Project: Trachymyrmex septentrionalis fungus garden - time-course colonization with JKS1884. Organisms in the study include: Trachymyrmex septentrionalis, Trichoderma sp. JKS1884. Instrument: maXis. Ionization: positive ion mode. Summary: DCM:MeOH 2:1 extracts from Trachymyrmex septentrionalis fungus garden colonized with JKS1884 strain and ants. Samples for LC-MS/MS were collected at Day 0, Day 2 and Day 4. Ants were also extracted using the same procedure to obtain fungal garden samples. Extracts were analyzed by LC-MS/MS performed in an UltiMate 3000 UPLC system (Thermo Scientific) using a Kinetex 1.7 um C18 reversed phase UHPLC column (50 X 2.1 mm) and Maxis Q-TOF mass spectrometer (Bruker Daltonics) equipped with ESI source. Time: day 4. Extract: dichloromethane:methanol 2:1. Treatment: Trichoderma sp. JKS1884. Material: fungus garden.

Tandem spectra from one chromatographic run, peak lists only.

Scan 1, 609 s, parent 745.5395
mz_values = { 433.307, 657.450, 434.310, 658.453, 603.529, 492.320, 335.220, 727.523, 505.334, 247.131 };
intensity_values = { 100, 34, 29, 14, 9, 9, 8, 8, 7, 4 };

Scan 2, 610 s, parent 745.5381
mz_values = { 433.308, 434.313, 657.449, 492.324, 658.451, 335.220, 745.536, 505.327, 493.322, 727.521 };
intensity_values = { 100, 27, 25, 19, 15, 13, 13, 9, 8, 7 };

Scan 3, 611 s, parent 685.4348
mz_values = { 685.435 };
intensity_values = { 100 };

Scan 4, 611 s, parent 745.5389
mz_values = { 433.306, 616.442, 434.309, 505.331, 492.326, 685.436, 603.532, 745.534, 617.452, 657.444 };
intensity_values = { 100, 45, 34, 22, 18, 18, 14, 13, 13, 12 };

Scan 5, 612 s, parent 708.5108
mz_values = { 495.265, 551.327, 607.390, 663.454, 552.331, 608.394, 496.267, 664.457, 439.202, 553.334 };
intensity_values = { 100, 98, 80, 43, 35, 31, 27, 21, 17, 7 };

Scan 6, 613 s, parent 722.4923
mz_values = { 685.435, 495.264, 551.326, 607.390, 552.330, 496.268, 663.452, 608.393, 439.202, 664.455 };
intensity_values = { 100, 57, 55, 39, 20, 20, 19, 19, 10, 9 };

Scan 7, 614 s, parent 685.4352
mz_values = { 685.436 };
intensity_values = { 100 };

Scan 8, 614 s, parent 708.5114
mz_values = { 551.328, 495.266, 607.391, 663.454, 552.332, 496.270, 608.392, 664.458, 439.202, 553.339 };
intensity_values = { 100, 93, 84, 50, 35, 31, 30, 21, 18, 7 };

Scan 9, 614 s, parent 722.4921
mz_values = { 685.436, 551.328, 495.265, 607.391, 663.455, 608.394, 552.331, 496.269, 664.458, 439.202 };
intensity_values = { 100, 70, 64, 51, 25, 22, 21, 17, 12, 12 };

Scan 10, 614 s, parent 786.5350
mz_values = { 124.091, 551.331, 607.391, 495.263, 125.086, 184.076, 663.449, 552.337, 123.097, 608.399 };
intensity_values = { 100, 29, 25, 20, 16, 13, 11, 11, 9, 9 };

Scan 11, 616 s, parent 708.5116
mz_values = { 495.266, 551.328, 607.392, 663.454, 552.331, 496.269, 608.395, 664.456, 439.203, 553.335 };
intensity_values = { 100, 100, 77, 46, 36, 30, 30, 21, 18, 7 };

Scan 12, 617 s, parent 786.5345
mz_values = { 124.091, 184.075, 551.327, 125.087, 607.390, 495.263, 608.390, 123.096, 663.460, 552.334 };
intensity_values = { 100, 36, 17, 17, 14, 11, 9, 8, 6, 4 };

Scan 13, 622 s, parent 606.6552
mz_values = { 606.655, 267.277, 604.675, 268.268, 323.335, 323.314, 340.396, 328.363, 352.381, 282.309 };
intensity_values = { 100, 8, 5, 4, 4, 4, 4, 3, 3, 3 };

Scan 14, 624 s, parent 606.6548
mz_values = { 606.653, 267.267, 296.331, 323.329, 604.611, 340.396, 590.662, 604.445, 352.390, 603.504 };
intensity_values = { 100, 6, 6, 6, 4, 4, 4, 3, 3, 3 };

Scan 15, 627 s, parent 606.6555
mz_values = { 606.653, 267.271, 604.634, 296.330, 300.328, 270.328, 323.330, 590.663, 352.386, 356.382 };
intensity_values = { 100, 11, 8, 4, 4, 4, 4, 3, 3, 3 };

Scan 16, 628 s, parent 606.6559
mz_values = { 606.654, 267.266, 296.340, 323.328, 352.387, 604.690, 340.398, 590.646, 356.397, 381.210 };
intensity_values = { 100, 5, 4, 4, 3, 3, 3, 2, 2, 2 };

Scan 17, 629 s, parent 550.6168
mz_values = { 550.625, 296.332, 267.268, 534.596, 548.603, 284.329, 298.350, 282.314, 270.313, 282.279 };
intensity_values = { 100, 19, 12, 5, 5, 4, 4, 4, 4, 3 };

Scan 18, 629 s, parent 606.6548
mz_values = { 606.656, 267.266, 340.391, 352.395, 284.327, 282.316, 328.356, 323.317, 296.335, 604.616 };
intensity_values = { 100, 5, 4, 4, 3, 3, 3, 3, 3, 3 };

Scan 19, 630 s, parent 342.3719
mz_values = { 340.393, 254.284, 272.294, 255.282, 273.297, 282.317, 340.320, 256.298, 255.154, 340.289 };
intensity_values = { 100, 24, 10, 6, 4, 3, 3, 2, 2, 2 };

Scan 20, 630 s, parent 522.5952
mz_values = { 522.595, 296.330, 270.315, 268.299, 520.585, 370.371, 284.332, 352.359, 356.396, 328.353 };
intensity_values = { 100, 15, 14, 13, 8, 6, 5, 5, 3, 3 };

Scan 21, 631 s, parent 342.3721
mz_values = { 340.392, 254.283, 272.294, 255.286, 273.300, 212.235, 310.345, 272.254, 240.268, 268.316 };
intensity_values = { 100, 24, 12, 7, 4, 3, 2, 2, 2, 2 };

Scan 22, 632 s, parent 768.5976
mz_values = { 640.478, 474.374, 164.012, 236.152, 750.586, 734.588, 641.474, 475.379, 184.075, 751.601 };
intensity_values = { 100, 82, 73, 71, 67, 55, 50, 46, 34, 34 };

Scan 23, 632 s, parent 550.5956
mz_values = { 550.596, 296.330, 534.600, 267.267, 548.610, 284.336, 300.326, 297.337, 127.115, 268.278 };
intensity_values = { 100, 21, 10, 8, 8, 4, 4, 4, 4, 3 };

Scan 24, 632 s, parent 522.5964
mz_values = { 522.595, 268.294, 296.329, 328.363, 370.370, 270.311, 352.360, 239.237, 282.316, 267.269 };
intensity_values = { 100, 12, 11, 7, 7, 6, 6, 5, 5, 4 };

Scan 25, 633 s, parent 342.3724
mz_values = { 340.392, 254.285, 272.297, 273.299, 255.293, 342.370, 282.319, 310.349, 226.252, 186.221 };
intensity_values = { 100, 31, 11, 6, 6, 6, 4, 4, 3, 2 };

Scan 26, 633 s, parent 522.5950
mz_values = { 522.594, 268.298, 296.334, 352.353, 520.572, 328.357, 239.235, 267.269, 272.300, 370.364 };
intensity_values = { 100, 19, 7, 5, 5, 5, 4, 4, 3, 3 };

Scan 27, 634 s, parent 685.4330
mz_values = { 685.433, 615.495, 616.495, 617.498, 313.270, 359.247, 618.503, 151.111, 337.276, 259.147 };
intensity_values = { 100, 72, 30, 10, 7, 7, 4, 4, 4, 3 };

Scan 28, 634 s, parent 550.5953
mz_values = { 550.596, 296.330, 267.267, 548.610, 297.333, 534.596, 548.578, 268.273, 300.323, 298.337 };
intensity_values = { 100, 22, 14, 9, 8, 7, 6, 4, 4, 4 };

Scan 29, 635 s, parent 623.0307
mz_values = { 623.029, 540.006, 620.705, 477.990, 455.986, 393.969, 300.324, 558.012, 475.992, 457.986 };
intensity_values = { 100, 99, 82, 47, 35, 28, 25, 20, 20, 13 };

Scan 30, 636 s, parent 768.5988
mz_values = { 640.477, 474.380, 184.076, 750.586, 236.150, 734.589, 641.478, 164.011, 625.522, 751.601 };
intensity_values = { 100, 74, 67, 65, 54, 48, 34, 32, 29, 29 };

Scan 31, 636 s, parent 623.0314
mz_values = { 540.006, 623.029, 620.706, 477.991, 475.993, 413.976, 558.017, 300.326, 393.972, 415.972 };
intensity_values = { 100, 71, 60, 41, 27, 27, 27, 21, 18, 17 };

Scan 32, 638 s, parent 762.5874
mz_values = { 184.075, 762.584, 650.458, 185.076, 651.461, 164.013, 538.340, 603.534, 652.467, 128.040 };
intensity_values = { 100, 54, 15, 14, 12, 9, 8, 6, 6, 5 };

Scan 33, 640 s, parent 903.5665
mz_values = { 606.283, 903.566, 520.244, 607.284, 521.248, 519.238, 886.561, 460.227, 492.252, 548.281 };
intensity_values = { 100, 97, 94, 41, 34, 27, 27, 25, 22, 19 };

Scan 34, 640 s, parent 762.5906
mz_values = { 184.075, 762.588, 164.012, 185.076, 650.467, 651.462, 538.335, 426.208, 603.523, 760.595 };
intensity_values = { 100, 41, 11, 11, 10, 8, 6, 6, 4, 3 };

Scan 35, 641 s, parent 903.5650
mz_values = { 520.246, 903.565, 606.282, 519.239, 521.251, 607.286, 492.250, 460.222, 886.565, 548.273 };
intensity_values = { 100, 87, 78, 35, 33, 28, 25, 20, 17, 15 };

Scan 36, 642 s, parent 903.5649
mz_values = { 520.245, 606.282, 903.562, 607.286, 521.249, 519.237, 460.225, 492.246, 886.557, 593.278 };
intensity_values = { 100, 70, 62, 40, 32, 29, 24, 22, 17, 16 };

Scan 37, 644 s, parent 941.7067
mz_values = { 853.620, 765.527, 854.619, 835.614, 740.593, 701.490, 629.474, 766.530, 461.351, 541.386 };
intensity_values = { 100, 65, 39, 33, 31, 28, 25, 25, 21, 20 };

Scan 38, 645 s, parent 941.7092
mz_values = { 853.620, 701.499, 854.621, 724.529, 835.613, 335.220, 461.351, 941.704, 741.539, 702.492 };
intensity_values = { 100, 72, 54, 44, 40, 37, 36, 35, 34, 30 };

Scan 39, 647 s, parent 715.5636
mz_values = { 433.307, 715.563, 434.310, 713.606, 413.339, 697.547, 697.600, 216.143, 243.131, 95.092 };
intensity_values = { 100, 52, 46, 7, 6, 5, 5, 4, 4, 4 };

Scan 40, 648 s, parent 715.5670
mz_values = { 433.308, 715.564, 434.308, 435.306, 573.475, 131.094, 713.614, 123.118, 713.533, 555.457 };
intensity_values = { 100, 39, 35, 5, 5, 5, 5, 4, 4, 4 };

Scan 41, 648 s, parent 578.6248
mz_values = { 578.623, 562.625, 268.299, 296.336, 267.276, 324.364, 340.401, 563.629, 352.394, 576.631 };
intensity_values = { 100, 12, 11, 10, 7, 7, 7, 6, 6, 6 };

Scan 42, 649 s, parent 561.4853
mz_values = { 561.485, 559.522, 312.358, 340.388, 284.331, 559.393, 282.316, 198.156, 97.106, 515.347 };
intensity_values = { 100, 20, 14, 11, 7, 6, 5, 4, 4, 4 };

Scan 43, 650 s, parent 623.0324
mz_values = { 540.005, 620.705, 623.033, 477.987, 300.321, 558.012, 393.967, 541.008, 311.296, 475.984 };
intensity_values = { 100, 94, 81, 45, 45, 36, 20, 18, 15, 14 };

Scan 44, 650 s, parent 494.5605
mz_values = { 494.563, 296.335, 268.298, 270.320, 492.549, 240.274, 282.318, 328.359, 300.333, 242.291 };
intensity_values = { 100, 18, 17, 13, 12, 11, 9, 9, 9, 8 };

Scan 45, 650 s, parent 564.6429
mz_values = { 564.641, 561.483, 562.625, 562.489, 284.331, 312.363, 340.393, 256.299, 310.302 };
intensity_values = { 100, 3, 2, 2, 2, 1, 1, 1, 1 };

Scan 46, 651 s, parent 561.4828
mz_values = { 561.482, 312.360, 559.518, 284.325, 340.393, 256.299, 239.011, 95.091, 536.603, 97.113 };
intensity_values = { 100, 17, 17, 10, 3, 3, 3, 3, 3, 3 };

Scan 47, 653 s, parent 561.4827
mz_values = { 561.484, 559.518, 340.395, 312.362, 284.332, 559.426, 312.330, 558.607, 282.281, 355.197 };
intensity_values = { 100, 19, 8, 8, 7, 5, 5, 5, 5, 4 };

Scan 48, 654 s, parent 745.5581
mz_values = { 745.556, 633.434, 184.076, 521.302, 604.530, 603.546, 634.433, 635.450, 606.536, 265.248 };
intensity_values = { 100, 35, 20, 18, 18, 18, 13, 8, 7, 7 };

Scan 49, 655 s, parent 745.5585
mz_values = { 745.561, 603.534, 633.426, 265.250, 184.076, 521.312, 634.442, 308.287, 604.537, 164.012 };
intensity_values = { 100, 42, 30, 24, 19, 17, 16, 14, 10, 8 };

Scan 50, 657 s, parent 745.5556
mz_values = { 745.565, 633.435, 603.539, 635.452, 604.532, 521.313, 184.076, 265.256, 636.466, 207.016 };
intensity_values = { 100, 44, 29, 20, 20, 16, 15, 13, 11, 10 };

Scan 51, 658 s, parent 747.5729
mz_values = { 747.574, 635.447, 745.555, 603.536, 523.321, 604.540, 633.431, 184.078, 265.258, 605.553 };
intensity_values = { 100, 24, 19, 8, 7, 6, 5, 5, 4, 4 };

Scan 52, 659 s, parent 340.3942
mz_values = { 340.392, 338.333, 163.147, 153.127, 165.029, 211.157 };
intensity_values = { 100, 4, 3, 3, 3, 2 };

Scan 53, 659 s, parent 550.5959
mz_values = { 296.330, 267.269, 300.325, 548.605, 284.327, 534.596, 298.339, 294.312, 301.319, 548.572 };
intensity_values = { 100, 40, 29, 26, 23, 19, 17, 15, 14, 14 };

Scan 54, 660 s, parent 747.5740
mz_values = { 747.580, 745.553, 635.448, 633.432, 523.325, 636.448, 521.319, 634.436, 524.332, 604.533 };
intensity_values = { 100, 36, 15, 14, 8, 6, 6, 5, 5, 4 };

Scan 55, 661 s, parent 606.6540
mz_values = { 606.657, 267.275, 323.327, 282.311, 296.335, 352.398, 393.266, 97.109, 590.659, 163.149 };
intensity_values = { 100, 6, 6, 5, 5, 5, 3, 2, 2, 2 };

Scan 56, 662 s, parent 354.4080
mz_values = { 354.408, 300.326, 301.330, 282.314, 310.350, 283.319, 311.358 };
intensity_values = { 100, 35, 3, 3, 1, 1, 1 };

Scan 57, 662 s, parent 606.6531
mz_values = { 606.654, 323.329, 296.334, 267.271, 352.391, 300.324, 604.644, 353.399, 324.340, 590.654 };
intensity_values = { 100, 7, 5, 4, 4, 4, 3, 2, 2, 2 };

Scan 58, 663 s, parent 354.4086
mz_values = { 354.407, 300.324, 301.329, 282.316, 213.202 };
intensity_values = { 100, 30, 3, 3, 1 };

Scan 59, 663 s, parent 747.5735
mz_values = { 747.575, 745.555, 635.449, 633.429, 636.457, 523.318, 521.314, 603.532, 522.308, 97.107 };
intensity_values = { 100, 33, 15, 15, 8, 7, 5, 4, 4, 3 };

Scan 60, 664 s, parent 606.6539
mz_values = { 606.652, 323.326, 352.393, 296.332, 604.630, 267.265, 324.334, 590.653, 135.119, 356.383 };
intensity_values = { 100, 11, 6, 5, 5, 5, 4, 4, 3, 3 };

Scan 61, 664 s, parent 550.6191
mz_values = { 550.623, 296.330, 267.269, 300.324, 284.331, 534.588, 297.339, 548.614, 338.380, 268.268 };
intensity_values = { 100, 24, 13, 9, 7, 6, 5, 5, 5, 4 };

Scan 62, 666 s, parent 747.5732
mz_values = { 745.561, 747.574, 633.446, 603.536, 521.310, 635.446, 522.309, 634.445, 409.179, 164.010 };
intensity_values = { 100, 84, 22, 19, 18, 15, 12, 10, 10, 10 };

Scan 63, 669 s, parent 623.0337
mz_values = { 620.706, 623.035, 540.006, 300.325, 477.988, 558.011, 475.990, 301.323, 393.968, 331.961 };
intensity_values = { 100, 67, 50, 47, 31, 15, 12, 12, 10, 9 };

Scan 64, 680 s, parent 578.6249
mz_values = { 296.332, 576.638, 239.242, 326.381, 295.292, 324.355, 268.302, 384.421, 352.397, 300.326 };
intensity_values = { 100, 71, 63, 62, 57, 50, 49, 49, 47, 45 };

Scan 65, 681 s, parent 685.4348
mz_values = { 685.432, 609.372, 683.419, 371.172, 427.166, 682.629, 282.281, 381.079, 215.100, 682.361 };
intensity_values = { 100, 7, 6, 6, 6, 6, 6, 6, 5, 5 };

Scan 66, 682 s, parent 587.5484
mz_values = { 587.547, 248.231, 284.339, 359.004, 227.123, 296.333, 263.127, 338.368 };
intensity_values = { 100, 3, 2, 2, 2, 2, 2, 2 };

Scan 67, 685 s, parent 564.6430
mz_values = { 564.642, 310.310, 282.279, 309.327, 311.312, 283.282, 327.338, 299.305, 281.295, 562.627 };
intensity_values = { 100, 24, 21, 6, 5, 4, 4, 4, 4, 2 };

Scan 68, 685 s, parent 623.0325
mz_values = { 620.701, 540.011, 300.325, 623.039, 558.016, 477.990, 300.295, 289.942, 393.975, 621.414 };
intensity_values = { 100, 89, 61, 58, 29, 27, 23, 20, 17, 16 };

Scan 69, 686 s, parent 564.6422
mz_values = { 564.642, 282.279, 310.310, 283.284, 311.313, 299.306, 327.338, 309.328, 281.293, 562.627 };
intensity_values = { 100, 27, 27, 6, 5, 5, 5, 4, 3, 3 };

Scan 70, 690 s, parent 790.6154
mz_values = { 722.627, 184.075, 723.627, 420.268, 724.633, 421.274, 788.515, 185.080, 340.289, 120.991 };
intensity_values = { 100, 72, 42, 32, 13, 7, 6, 6, 5, 5 };

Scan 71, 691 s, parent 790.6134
mz_values = { 722.626, 184.075, 723.627, 420.266, 724.628, 185.078, 787.593, 788.519, 421.278, 362.260 };
intensity_values = { 100, 57, 42, 32, 15, 6, 4, 4, 3, 3 };

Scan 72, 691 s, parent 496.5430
mz_values = { 300.324, 494.566, 496.544, 268.302, 296.333, 301.326, 240.270, 282.317, 284.336, 242.284 };
intensity_values = { 100, 86, 55, 19, 16, 15, 14, 11, 10, 6 };

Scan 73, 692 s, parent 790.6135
mz_values = { 722.629, 184.074, 723.632, 420.269, 724.636, 185.079, 421.271, 788.530, 787.573, 725.634 };
intensity_values = { 100, 71, 52, 22, 12, 11, 6, 4, 4, 3 };

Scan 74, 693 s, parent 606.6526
mz_values = { 606.653, 352.393, 323.329, 310.310, 296.327, 340.392, 354.369, 352.349, 282.282, 300.318 };
intensity_values = { 100, 9, 6, 5, 4, 3, 3, 3, 3, 3 };

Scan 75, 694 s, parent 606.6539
mz_values = { 606.654, 352.398, 323.327, 267.271, 604.639, 296.334, 301.342, 249.277, 588.650, 590.656 };
intensity_values = { 100, 4, 4, 4, 3, 3, 3, 2, 2, 2 };

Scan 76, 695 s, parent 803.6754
mz_values = { 803.674, 146.985, 623.503, 601.517, 747.493, 748.472, 467.255, 239.097, 313.166, 619.463 };
intensity_values = { 100, 28, 17, 9, 8, 7, 4, 4, 4, 4 };

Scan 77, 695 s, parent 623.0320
mz_values = { 620.706, 623.035, 540.001, 300.321, 475.991, 477.993, 620.650, 413.981, 300.289, 541.014 };
intensity_values = { 100, 94, 67, 47, 29, 24, 22, 21, 21, 18 };

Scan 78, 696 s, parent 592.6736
mz_values = { 592.672, 356.385, 590.657, 284.332, 340.390, 310.308, 311.299, 339.378, 272.288, 577.608 };
intensity_values = { 100, 6, 5, 3, 2, 1, 1, 1, 1, 1 };

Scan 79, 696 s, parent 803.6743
mz_values = { 803.668, 146.986, 601.518, 624.505, 747.496, 623.514, 619.468, 620.482, 625.509, 747.412 };
intensity_values = { 100, 34, 6, 6, 5, 5, 5, 5, 5, 4 };

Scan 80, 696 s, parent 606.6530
mz_values = { 606.654, 267.270, 323.328, 604.630, 352.390, 356.386, 296.332, 340.386, 310.323, 282.317 };
intensity_values = { 100, 8, 8, 8, 5, 5, 5, 4, 4, 4 };

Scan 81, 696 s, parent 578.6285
mz_values = { 578.637, 576.639, 300.327, 296.334, 352.394, 268.297, 295.295, 324.375, 282.271, 271.321 };
intensity_values = { 100, 25, 23, 20, 15, 14, 14, 11, 11, 9 };

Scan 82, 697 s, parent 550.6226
mz_values = { 550.622, 296.329, 267.265, 284.332, 297.334, 534.600, 548.598, 268.264, 300.327, 298.309 };
intensity_values = { 100, 23, 16, 7, 5, 5, 4, 4, 3, 3 };

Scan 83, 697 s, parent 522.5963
mz_values = { 522.594, 268.298, 296.331, 270.315, 328.350, 520.574, 352.396, 356.387, 370.372, 284.330 };
intensity_values = { 100, 16, 12, 8, 7, 5, 4, 3, 3, 3 };

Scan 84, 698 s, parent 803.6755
mz_values = { 803.675, 146.985, 623.500, 747.502, 624.501, 601.518, 265.254, 748.496, 801.628, 299.058 };
intensity_values = { 100, 53, 25, 20, 20, 14, 8, 7, 7, 6 };

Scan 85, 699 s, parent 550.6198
mz_values = { 550.624, 296.331, 267.269, 284.331, 534.592, 548.614, 282.315, 300.327, 298.342, 297.330 };
intensity_values = { 100, 29, 8, 7, 6, 5, 4, 4, 4, 4 };

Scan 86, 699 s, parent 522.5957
mz_values = { 522.594, 296.327, 268.301, 270.315, 328.355, 520.593, 520.564, 352.395, 356.387, 310.343 };
intensity_values = { 100, 12, 12, 9, 5, 4, 4, 4, 4, 3 };

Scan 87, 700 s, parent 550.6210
mz_values = { 550.620, 296.331, 267.268, 534.593, 284.325, 297.333, 548.603, 298.352, 298.323, 270.305 };
intensity_values = { 100, 15, 10, 7, 7, 6, 5, 5, 5, 4 };

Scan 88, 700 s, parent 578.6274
mz_values = { 578.629, 296.328, 576.640, 562.628, 324.361, 268.299, 267.266, 270.315, 198.141, 297.333 };
intensity_values = { 100, 26, 18, 12, 11, 11, 8, 8, 8, 8 };

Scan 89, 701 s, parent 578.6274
mz_values = { 578.629, 296.324, 295.302, 267.269, 352.389, 268.298, 109.110, 324.361, 297.337, 326.376 };
intensity_values = { 100, 20, 15, 14, 12, 12, 11, 11, 10, 10 };

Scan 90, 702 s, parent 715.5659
mz_values = { 433.306, 715.573, 434.313, 697.568, 318.126, 414.311, 159.114, 211.178, 173.100, 713.561 };
intensity_values = { 100, 27, 23, 5, 4, 4, 3, 3, 3, 3 };

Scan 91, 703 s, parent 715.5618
mz_values = { 433.308, 715.552, 434.311, 285.182, 713.564, 435.323, 548.585, 697.552, 357.204, 423.956 };
intensity_values = { 100, 37, 32, 5, 5, 5, 5, 4, 4, 4 };

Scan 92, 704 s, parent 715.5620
mz_values = { 433.304, 434.307, 715.564, 435.310, 577.524, 697.558, 429.091, 135.120, 209.077, 713.665 };
intensity_values = { 100, 39, 33, 8, 4, 4, 4, 4, 3, 3 };

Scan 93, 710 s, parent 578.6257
mz_values = { 578.624, 296.326, 324.364, 576.638, 312.362, 272.297, 562.635, 239.235, 328.362, 326.371 };
intensity_values = { 100, 19, 19, 14, 14, 13, 10, 8, 8, 8 };

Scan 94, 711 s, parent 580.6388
mz_values = { 578.633, 580.635, 296.330, 300.322, 268.304, 295.302, 562.646, 151.148, 239.246, 282.311 };
intensity_values = { 100, 91, 22, 14, 13, 12, 12, 11, 11, 10 };

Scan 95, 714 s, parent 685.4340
mz_values = { 685.434, 238.911, 447.270, 282.320, 153.054, 109.070, 620.484 };
intensity_values = { 100, 6, 5, 5, 5, 5, 5 };

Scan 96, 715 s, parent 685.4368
mz_values = { 685.436, 553.327, 683.610, 572.302, 530.446, 161.126, 261.142, 311.288, 300.292, 309.169 };
intensity_values = { 100, 10, 7, 7, 6, 6, 6, 6, 5, 5 };

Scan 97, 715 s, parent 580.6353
mz_values = { 580.632, 578.626, 300.323, 324.358, 239.241, 267.273, 323.328, 296.333, 268.293, 384.414 };
intensity_values = { 100, 97, 21, 16, 14, 14, 12, 11, 10, 9 };

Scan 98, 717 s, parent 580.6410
mz_values = { 580.637, 578.622, 578.655, 296.330, 300.323, 298.296, 267.267, 324.325, 340.378, 312.366 };
intensity_values = { 100, 82, 63, 15, 9, 9, 9, 9, 9, 9 };

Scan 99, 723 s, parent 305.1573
mz_values = { 305.155, 303.138, 99.071, 98.071, 186.982, 246.886, 217.115, 245.112, 193.143, 215.000 };
intensity_values = { 100, 6, 4, 4, 4, 3, 3, 3, 3, 3 };

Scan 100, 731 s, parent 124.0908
mz_values = { 124.092, 107.065, 122.097, 121.081, 106.070 };
intensity_values = { 100, 20, 10, 10, 6 };
